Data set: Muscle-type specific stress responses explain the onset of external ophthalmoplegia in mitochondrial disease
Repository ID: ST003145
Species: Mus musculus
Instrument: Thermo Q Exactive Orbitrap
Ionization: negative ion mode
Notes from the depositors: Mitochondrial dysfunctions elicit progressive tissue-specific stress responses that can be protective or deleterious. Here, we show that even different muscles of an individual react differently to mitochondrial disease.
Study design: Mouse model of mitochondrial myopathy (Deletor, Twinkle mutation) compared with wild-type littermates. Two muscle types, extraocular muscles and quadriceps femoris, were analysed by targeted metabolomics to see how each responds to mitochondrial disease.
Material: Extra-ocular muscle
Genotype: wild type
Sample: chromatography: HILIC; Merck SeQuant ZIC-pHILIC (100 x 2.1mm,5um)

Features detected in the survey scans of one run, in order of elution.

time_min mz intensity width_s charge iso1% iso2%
12.45 180.522 3.0e5 9 - - -
12.47 362.051 9.2e5 13 - - -
12.47 241.031 8.6e5 12 - - -
12.47 406.015 3.8e5 9 - - -
12.49 384.033 3.6e5 11 - - -
12.49 222.915 3.1e5 6 - - -
12.52 285.073 7.9e5 12 - - -
12.52 212.955 6.6e5 12 - - -
12.52 369.030 3.6e5 12 - - -
12.52 59.985 3.0e5 43 - - -
12.52 185.972 2.5e5 8 - - -
12.54 259.022 5.6e6 11 1 10 -
12.54 80.012 5.5e6 36 - - -
12.54 303.083 4.6e6 11 1 11 -
12.54 151.038 2.0e6 11 - - -
12.54 124.002 1.3e6 66 - - -
12.54 160.962 9.0e5 12 - - -
12.54 281.004 6.8e5 9 - - -
12.54 102.990 2.7e5 43 - - -
12.56 325.065 1.6e6 11 - - -
12.56 347.048 8.7e5 11 - - -
12.56 370.873 7.7e5 37 - - -
12.56 130.033 6.3e5 8 - - -
12.56 220.983 5.4e5 11 - - -
12.58 60.981 5.2e6 5 - - -
12.58 436.845 6.8e5 39 - - -
12.58 453.011 3.7e5 8 - - -
12.60 75.009 2.9e5 18 - - -
12.60 101.013 1.7e5 11 - - -
12.64 272.922 4.9e6 41 - - -
12.64 347.886 1.2e6 23 - - -
12.64 367.882 7.9e5 14 - - -
12.66 400.868 4.5e6 29 1 8 -
12.66 312.914 2.2e6 36 - - -
12.66 140.978 2.0e6 47 - - -
12.66 506.832 1.0e6 26 - - -
12.66 91.649 1.8e5 8 - - -
12.68 206.950 4.8e6 43 - - -
12.68 378.886 1.4e6 33 - - -
12.68 440.886 9.5e5 21 - - -
